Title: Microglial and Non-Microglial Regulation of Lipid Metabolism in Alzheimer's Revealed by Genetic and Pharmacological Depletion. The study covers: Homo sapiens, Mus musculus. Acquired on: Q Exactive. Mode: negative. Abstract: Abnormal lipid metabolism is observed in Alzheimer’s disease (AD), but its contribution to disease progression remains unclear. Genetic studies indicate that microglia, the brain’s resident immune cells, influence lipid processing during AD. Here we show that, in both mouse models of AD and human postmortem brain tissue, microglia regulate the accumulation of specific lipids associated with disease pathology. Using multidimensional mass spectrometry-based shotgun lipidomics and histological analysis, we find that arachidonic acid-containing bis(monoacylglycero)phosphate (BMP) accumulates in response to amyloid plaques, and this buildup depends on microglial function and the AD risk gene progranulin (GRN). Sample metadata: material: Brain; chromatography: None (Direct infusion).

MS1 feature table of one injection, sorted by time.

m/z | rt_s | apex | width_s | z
984.632 | 106 | 1.7e4 | 4 | -
860.937 | 107 | 2.1e4 | 5 | -
581.291 | 107 | 1.2e4 | 4 | -
671.572 | 107 | 1.1e4 | 4 | -
535.229 | 107 | 7.3e3 | 6 | -
870.618 | 107 | 2.0e4 | 4 | -
919.595 | 107 | 1.6e4 | 5 | -
700.597 | 107 | 1.1e4 | 6 | -
798.555 | 110 | 1.2e5 | 6 | -
862.633 | 110 | 1.1e5 | 2 | 1
862.604 | 110 | 1.1e5 | 2 | -
773.529 | 110 | 1.1e5 | 6 | -
798.481 | 110 | 9.9e4 | 2 | 1
749.530 | 110 | 9.4e4 | 5 | -
782.486 | 110 | 9.0e4 | 2 | 1
763.549 | 110 | 8.8e4 | 2 | -
736.502 | 110 | 8.2e4 | 2 | 1
820.930 | 110 | 7.6e4 | 2 | -
784.501 | 110 | 7.3e4 | 2 | 1
836.634 | 110 | 7.1e4 | 2 | -
808.499 | 110 | 6.9e4 | 2 | -
754.938 | 110 | 6.7e4 | 2 | -
837.638 | 110 | 6.5e4 | 2 | -
780.528 | 110 | 6.4e4 | 2 | 1
758.485 | 110 | 6.3e4 | 2 | 1
767.517 | 110 | 6.2e4 | 2 | -
752.497 | 110 | 6.1e4 | 2 | 1
764.533 | 110 | 6.1e4 | 2 | -
500.960 | 110 | 5.9e4 | 2 | -
886.603 | 110 | 5.8e4 | 2 | -
794.561 | 110 | 5.7e4 | 2 | -
774.481 | 110 | 5.7e4 | 2 | -
530.299 | 110 | 5.6e4 | 6 | -
800.496 | 110 | 5.3e4 | 2 | 1
762.518 | 110 | 5.2e4 | 2 | -
661.532 | 110 | 5.0e4 | 6 | -
814.549 | 110 | 4.8e4 | 2 | -
830.519 | 110 | 4.8e4 | 2 | -
822.559 | 110 | 4.7e4 | 2 | 1
860.590 | 110 | 4.3e4 | 2 | -
970.916 | 110 | 4.1e4 | 2 | -
737.394 | 110 | 3.8e4 | 6 | -
780.564 | 110 | 3.8e4 | 3 | -
916.506 | 110 | 3.7e4 | 6 | -
761.513 | 110 | 3.7e4 | 2 | -
780.470 | 110 | 3.7e4 | 6 | -
871.559 | 110 | 3.6e4 | 6 | -
642.942 | 110 | 3.5e4 | 3 | -
888.663 | 110 | 3.5e4 | 2 | -
812.514 | 110 | 3.3e4 | 2 | 1
943.504 | 110 | 3.3e4 | 7 | 1
793.554 | 110 | 3.2e4 | 3 | -
892.614 | 110 | 3.1e4 | 2 | -
742.937 | 110 | 3.1e4 | 3 | -
577.448 | 110 | 2.8e4 | 2 | -
921.926 | 110 | 2.8e4 | 3 | -
709.454 | 110 | 2.7e4 | 2 | -
681.441 | 110 | 2.7e4 | 5 | -
881.514 | 110 | 2.7e4 | 3 | -
746.557 | 110 | 2.5e4 | 6 | -
747.433 | 110 | 2.5e4 | 6 | -
724.430 | 110 | 2.4e4 | 6 | -
831.547 | 110 | 2.1e4 | 2 | -
821.466 | 110 | 2.1e4 | 4 | -
830.625 | 110 | 2.1e4 | 4 | -
850.517 | 110 | 2.0e4 | 4 | -
908.920 | 110 | 2.0e4 | 7 | -
852.934 | 110 | 2.0e4 | 4 | -
919.596 | 110 | 2.0e4 | 3 | -
726.943 | 110 | 1.8e4 | 7 | -
848.516 | 110 | 1.8e4 | 2 | -
866.515 | 110 | 1.8e4 | 3 | -
659.517 | 110 | 1.8e4 | 4 | -
879.497 | 110 | 1.8e4 | 12 | -
880.607 | 110 | 1.7e4 | 5 | -
850.507 | 110 | 1.7e4 | 2 | -
998.647 | 110 | 1.7e4 | 2 | -
855.933 | 110 | 1.6e4 | 3 | -
780.514 | 111 | 5.3e4 | 6 | -
832.500 | 111 | 3.3e4 | 6 | -
810.540 | 111 | 2.7e4 | 3 | -
754.572 | 112 | 1.0e5 | 5 | -
756.589 | 112 | 7.8e4 | 4 | 1
782.564 | 112 | 3.5e4 | 4 | -
876.619 | 112 | 3.2e4 | 7 | -
559.950 | 112 | 3.1e4 | 6 | -
804.935 | 112 | 2.7e4 | 6 | -
632.509 | 112 | 2.4e4 | 6 | -
842.930 | 112 | 2.2e4 | 5 | -
758.567 | 112 | 2.0e4 | 5 | -
770.565 | 112 | 2.0e4 | 6 | -
807.570 | 112 | 2.0e4 | 14 | -
579.445 | 112 | 1.8e4 | 6 | -
873.522 | 112 | 1.8e4 | 8 | -
714.504 | 112 | 1.6e4 | 3 | -
810.941 | 112 | 1.6e4 | 7 | -
544.315 | 113 | 5.3e4 | 4 | -
910.460 | 113 | 2.0e4 | 4 | -
506.322 | 113 | 1.7e4 | 6 | -
877.669 | 113 | 1.7e4 | 5 | -
751.426 | 113 | 1.6e4 | 5 | -
769.501 | 113 | 1.5e4 | 6 | -
778.535 | 113 | 1.4e4 | 4 | -
531.303 | 113 | 1.1e4 | 4 | -
780.527 | 114 | 5.3e4 | 2 | -
794.597 | 114 | 2.4e4 | 6 | -
715.564 | 114 | 2.0e4 | 4 | -
782.486 | 114 | 1.0e5 | 2 | -
862.632 | 114 | 9.8e4 | 3 | -
798.480 | 114 | 9.2e4 | 2 | -
736.502 | 114 | 7.7e4 | 2 | -
784.501 | 114 | 6.6e4 | 3 | -
814.550 | 114 | 4.3e4 | 3 | 1
830.518 | 114 | 4.3e4 | 3 | -
776.546 | 114 | 3.3e4 | 5 | -
800.496 | 114 | 3.2e4 | 3 | -
844.541 | 114 | 3.0e4 | 6 | -
527.444 | 114 | 2.9e4 | 4 | -
830.483 | 114 | 2.6e4 | 3 | -
793.555 | 114 | 2.2e4 | 3 | -
775.931 | 114 | 2.1e4 | 6 | -
898.507 | 114 | 2.1e4 | 6 | -
680.572 | 114 | 1.4e4 | 4 | -
877.623 | 114 | 1.2e4 | 5 | -
876.482 | 114 | 1.1e4 | 4 | -
836.633 | 118 | 7.9e4 | 4 | -
763.522 | 118 | 3.6e4 | 7 | -
780.564 | 118 | 3.4e4 | 2 | -
633.501 | 118 | 2.6e4 | 9 | -
858.654 | 118 | 2.3e4 | 11 | -
779.477 | 118 | 1.8e4 | 3 | -
702.468 | 118 | 1.8e4 | 8 | -
851.520 | 118 | 1.6e4 | 8 | -
879.522 | 118 | 1.5e4 | 6 | -
866.515 | 118 | 1.3e4 | 3 | -
890.680 | 118 | 1.1e4 | 4 | -
542.372 | 119 | 1.2e4 | 3 | -
742.536 | 120 | 1.3e5 | 6 | 1
798.481 | 120 | 1.3e5 | 4 | -
832.603 | 120 | 1.2e5 | 2 | 1
837.532 | 120 | 1.1e5 | 2 | -
846.554 | 120 | 1.1e5 | 5 | -
524.275 | 120 | 1.1e5 | 2 | 1
760.510 | 120 | 1.1e5 | 2 | 1
603.510 | 120 | 1.0e5 | 8 | 1
824.495 | 120 | 1.0e5 | 4 | 1
682.587 | 120 | 9.7e4 | 4 | -
854.930 | 120 | 9.5e4 | 3 | -
738.503 | 120 | 9.2e4 | 5 | -
816.571 | 120 | 8.9e4 | 2 | 1
758.485 | 120 | 8.9e4 | 5 | 1
828.484 | 120 | 8.7e4 | 8 | -
820.929 | 120 | 8.7e4 | 5 | -
827.491 | 120 | 8.2e4 | 3 | -
829.512 | 120 | 8.2e4 | 5 | -
807.546 | 120 | 7.9e4 | 7 | 1
628.541 | 120 | 7.9e4 | 8 | 1
765.525 | 120 | 7.1e4 | 4 | -
631.504 | 120 | 7.0e4 | 4 | -
837.637 | 120 | 6.9e4 | 4 | -
745.554 | 120 | 6.5e4 | 2 | 1
858.618 | 120 | 5.7e4 | 2 | 1
774.481 | 120 | 5.4e4 | 2 | 1
832.639 | 120 | 5.4e4 | 6 | -
852.838 | 120 | 5.3e4 | 3 | -
870.554 | 120 | 5.3e4 | 2 | -
554.951 | 120 | 4.9e4 | 5 | -
740.497 | 120 | 4.9e4 | 2 | -
992.919 | 120 | 4.7e4 | 8 | -
849.656 | 120 | 4.7e4 | 7 | -
559.950 | 120 | 4.6e4 | 2 | -
804.468 | 120 | 4.5e4 | 2 | 1
679.504 | 120 | 4.4e4 | 5 | 1
843.528 | 120 | 4.2e4 | 4 | 1
601.495 | 120 | 4.2e4 | 4 | -
816.608 | 120 | 4.1e4 | 4 | 1
926.929 | 120 | 4.1e4 | 3 | -
846.499 | 120 | 4.0e4 | 7 | 1
921.613 | 120 | 3.8e4 | 5 | -
878.494 | 120 | 3.6e4 | 10 | -
910.460 | 120 | 3.5e4 | 4 | -
681.441 | 120 | 3.2e4 | 6 | -
878.519 | 120 | 3.2e4 | 8 | -
836.470 | 120 | 3.2e4 | 5 | -
770.932 | 120 | 3.2e4 | 3 | -
881.514 | 120 | 3.0e4 | 4 | -
831.546 | 120 | 3.0e4 | 6 | -
868.946 | 120 | 2.9e4 | 9 | -
819.547 | 120 | 2.9e4 | 5 | -
884.443 | 120 | 2.8e4 | 7 | -
684.584 | 120 | 2.7e4 | 8 | -
898.484 | 120 | 2.7e4 | 5 | -
874.485 | 120 | 2.5e4 | 4 | -
685.588 | 120 | 2.4e4 | 9 | -
754.513 | 120 | 2.4e4 | 5 | -
874.650 | 120 | 2.4e4 | 6 | -
788.940 | 120 | 2.4e4 | 6 | -
912.456 | 120 | 2.4e4 | 7 | -
825.928 | 120 | 2.4e4 | 4 | -
718.537 | 120 | 2.3e4 | 9 | -
820.603 | 120 | 2.3e4 | 10 | -
581.291 | 120 | 2.3e4 | 6 | -
923.609 | 120 | 2.2e4 | 6 | -
821.606 | 120 | 2.0e4 | 3 | -
783.569 | 120 | 1.7e4 | 4 | -
954.923 | 120 | 1.3e5 | 5 | 1
986.913 | 120 | 1.3e5 | 3 | 1
920.843 | 120 | 1.2e5 | 3 | 1
764.533 | 120 | 1.1e5 | 4 | -
777.561 | 120 | 1.1e5 | 4 | -
780.527 | 120 | 9.2e4 | 4 | -
830.518 | 120 | 8.4e4 | 5 | 1
754.938 | 120 | 7.9e4 | 3 | -
500.960 | 120 | 7.6e4 | 3 | -
695.474 | 120 | 7.5e4 | 3 | -
866.542 | 120 | 7.4e4 | 5 | 1
823.524 | 120 | 7.4e4 | 3 | -
892.577 | 120 | 7.4e4 | 4 | 1
812.513 | 120 | 7.3e4 | 4 | -
544.314 | 120 | 7.2e4 | 5 | 1
793.595 | 120 | 6.8e4 | 7 | -
754.572 | 120 | 6.7e4 | 4 | 1
786.847 | 120 | 6.6e4 | 3 | -
789.522 | 120 | 6.4e4 | 5 | -
968.939 | 120 | 6.1e4 | 5 | -
795.567 | 120 | 5.6e4 | 5 | -
717.524 | 120 | 5.5e4 | 4 | -
886.920 | 120 | 5.2e4 | 3 | -
854.516 | 120 | 4.9e4 | 4 | 1
720.936 | 120 | 4.8e4 | 6 | -
823.560 | 120 | 4.8e4 | 4 | -
756.588 | 120 | 4.7e4 | 5 | -
724.517 | 120 | 4.5e4 | 6 | -
642.943 | 120 | 4.5e4 | 6 | -
960.931 | 120 | 4.4e4 | 2 | -
753.500 | 120 | 4.4e4 | 4 | -
865.498 | 120 | 4.1e4 | 5 | -
860.937 | 120 | 4.0e4 | 4 | -
658.523 | 120 | 3.8e4 | 5 | -
800.477 | 120 | 3.8e4 | 8 | 1
790.592 | 120 | 3.8e4 | 7 | -
850.488 | 120 | 3.7e4 | 4 | -
737.505 | 120 | 3.7e4 | 8 | -
792.933 | 120 | 3.7e4 | 5 | -
724.429 | 120 | 3.7e4 | 7 | -
953.835 | 120 | 3.7e4 | 6 | -
581.431 | 120 | 3.6e4 | 3 | -
892.642 | 120 | 3.5e4 | 6 | -
830.482 | 120 | 3.5e4 | 8 | -
806.566 | 120 | 3.3e4 | 5 | -
815.552 | 120 | 3.3e4 | 5 | -
556.314 | 120 | 3.1e4 | 5 | -
683.467 | 120 | 3.1e4 | 6 | -
709.940 | 120 | 3.1e4 | 4 | -
659.517 | 120 | 3.1e4 | 7 | -
804.934 | 120 | 3.0e4 | 8 | -
902.517 | 120 | 3.0e4 | 10 | -
781.557 | 120 | 3.0e4 | 7 | -
621.286 | 120 | 2.9e4 | 7 | -
688.946 | 120 | 2.9e4 | 4 | -
892.613 | 120 | 2.8e4 | 5 | -
776.939 | 120 | 2.8e4 | 3 | -
588.953 | 120 | 2.8e4 | 4 | -
903.601 | 120 | 2.6e4 | 13 | -
790.416 | 120 | 2.6e4 | 5 | -
715.565 | 120 | 2.5e4 | 5 | -
620.942 | 120 | 2.4e4 | 6 | -
734.531 | 120 | 2.4e4 | 17 | -
626.525 | 120 | 2.2e4 | 5 | -
760.945 | 120 | 2.2e4 | 7 | -
864.566 | 120 | 2.2e4 | 6 | -
785.486 | 120 | 2.1e4 | 5 | -
886.441 | 120 | 2.0e4 | 8 | -
604.948 | 120 | 2.0e4 | 5 | -
908.919 | 120 | 2.0e4 | 6 | -
906.593 | 120 | 2.0e4 | 6 | -
910.549 | 120 | 2.0e4 | 8 | -
941.801 | 120 | 1.9e4 | 7 | -
539.262 | 120 | 1.8e4 | 5 | -
721.501 | 121 | 2.8e4 | 15 | -
772.580 | 121 | 1.9e4 | 6 | -
887.551 | 122 | 1.2e5 | 4 | -
778.571 | 122 | 9.0e4 | 6 | 1
773.529 | 122 | 8.3e4 | 4 | -
749.529 | 122 | 8.2e4 | 5 | -
909.545 | 122 | 3.7e4 | 5 | -
794.597 | 122 | 3.0e4 | 5 | -
689.482 | 122 | 2.7e4 | 10 | -
576.951 | 122 | 2.7e4 | 9 | -
744.411 | 122 | 2.6e4 | 5 | -
898.505 | 122 | 2.6e4 | 8 | -
848.517 | 122 | 2.5e4 | 10 | -
757.591 | 122 | 2.4e4 | 8 | -
958.916 | 122 | 2.3e4 | 13 | -
830.624 | 122 | 2.0e4 | 13 | -
824.526 | 122 | 1.9e4 | 7 | -
862.604 | 122 | 1.3e5 | 2 | 1
788.520 | 122 | 1.3e5 | 3 | -
818.523 | 122 | 1.2e5 | 3 | 1
736.390 | 122 | 1.2e5 | 2 | 1
736.502 | 122 | 1.2e5 | 2 | -
681.471 | 122 | 1.2e5 | 5 | 1
727.544 | 122 | 1.1e5 | 6 | -
787.527 | 122 | 1.1e5 | 2 | -
784.501 | 122 | 1.1e5 | 4 | 1
987.837 | 122 | 1.0e5 | 3 | -
863.635 | 122 | 9.7e4 | 2 | -
764.518 | 122 | 9.6e4 | 8 | -
794.563 | 122 | 9.4e4 | 7 | -
763.549 | 122 | 9.2e4 | 5 | -
629.488 | 122 | 9.1e4 | 5 | 1
768.389 | 122 | 9.1e4 | 2 | 1
657.520 | 122 | 9.0e4 | 3 | -
752.497 | 122 | 9.0e4 | 2 | -
808.500 | 122 | 8.4e4 | 3 | 1
847.559 | 122 | 8.1e4 | 7 | -
800.496 | 122 | 8.0e4 | 2 | 1
880.533 | 122 | 7.8e4 | 3 | 1
849.496 | 122 | 7.8e4 | 8 | -
530.299 | 122 | 7.6e4 | 2 | -
792.527 | 122 | 7.5e4 | 3 | 1
886.604 | 122 | 7.4e4 | 5 | 1
920.610 | 122 | 6.7e4 | 2 | -
781.531 | 122 | 6.4e4 | 5 | 1
745.435 | 122 | 6.3e4 | 10 | -
830.543 | 122 | 6.3e4 | 6 | -
654.944 | 122 | 6.2e4 | 3 | -
902.598 | 122 | 6.2e4 | 2 | -
821.542 | 122 | 6.0e4 | 7 | 1
712.437 | 122 | 5.3e4 | 5 | -
814.549 | 122 | 5.2e4 | 2 | -
537.265 | 122 | 5.1e4 | 7 | -
922.605 | 122 | 5.0e4 | 2 | -
737.486 | 122 | 5.0e4 | 3 | -
739.508 | 122 | 5.0e4 | 3 | -
808.583 | 122 | 5.0e4 | 6 | 1
780.469 | 122 | 4.9e4 | 7 | -
860.590 | 122 | 4.8e4 | 3 | 1
916.506 | 122 | 4.8e4 | 5 | -
876.525 | 122 | 4.7e4 | 6 | 1
970.916 | 122 | 4.6e4 | 4 | -
818.542 | 122 | 4.5e4 | 5 | -
683.590 | 122 | 4.5e4 | 6 | -
742.937 | 122 | 4.5e4 | 8 | -
533.234 | 122 | 4.4e4 | 5 | -
820.850 | 122 | 4.3e4 | 2 | -
627.376 | 122 | 4.3e4 | 7 | -
863.562 | 122 | 4.2e4 | 3 | -
592.946 | 122 | 4.2e4 | 6 | -
829.488 | 122 | 4.1e4 | 8 | -
838.624 | 122 | 4.1e4 | 8 | 1
942.922 | 122 | 4.0e4 | 2 | -
752.548 | 122 | 4.0e4 | 3 | -
549.317 | 122 | 3.9e4 | 7 | -
918.593 | 122 | 3.9e4 | 8 | 1
842.587 | 122 | 3.9e4 | 5 | -
609.947 | 122 | 3.8e4 | 7 | -
527.444 | 122 | 3.8e4 | 5 | -
842.623 | 122 | 3.7e4 | 6 | 1
825.520 | 122 | 3.7e4 | 8 | -
509.953 | 122 | 3.7e4 | 6 | -
692.939 | 122 | 3.6e4 | 10 | -
509.373 | 122 | 3.6e4 | 5 | -
500.275 | 122 | 3.6e4 | 6 | -
603.473 | 122 | 3.5e4 | 7 | -
872.517 | 122 | 3.5e4 | 10 | -
737.533 | 122 | 3.4e4 | 8 | -
821.626 | 122 | 3.4e4 | 8 | -
876.665 | 122 | 3.3e4 | 7 | 1
754.549 | 122 | 3.3e4 | 3 | -
921.925 | 122 | 3.2e4 | 4 | -
632.508 | 122 | 3.2e4 | 4 | -
532.296 | 122 | 3.2e4 | 10 | -
851.494 | 122 | 3.1e4 | 7 | -
709.454 | 122 | 3.1e4 | 5 | -
558.330 | 122 | 3.0e4 | 5 | -
747.432 | 122 | 3.0e4 | 6 | -
850.605 | 122 | 3.0e4 | 8 | -
572.478 | 122 | 3.0e4 | 6 | -
850.519 | 122 | 3.0e4 | 5 | -
793.555 | 122 | 2.9e4 | 6 | -
718.526 | 122 | 2.7e4 | 2 | -
704.941 | 122 | 2.6e4 | 8 | -
528.306 | 122 | 2.6e4 | 6 | -
630.537 | 122 | 2.5e4 | 8 | -
908.636 | 122 | 2.5e4 | 8 | -
872.589 | 122 | 2.4e4 | 4 | -
833.643 | 122 | 2.4e4 | 9 | -
952.928 | 122 | 2.4e4 | 10 | -
946.578 | 122 | 2.3e4 | 4 | -
506.322 | 122 | 2.3e4 | 7 | -
730.562 | 122 | 2.3e4 | 3 | -
524.296 | 122 | 2.2e4 | 10 | -
850.567 | 122 | 2.2e4 | 10 | -
632.445 | 122 | 2.2e4 | 14 | -
528.447 | 122 | 2.2e4 | 4 | -
641.525 | 122 | 2.2e4 | 7 | -
870.617 | 122 | 2.1e4 | 9 | -
659.944 | 122 | 2.0e4 | 9 | -
855.934 | 122 | 1.8e4 | 6 | -
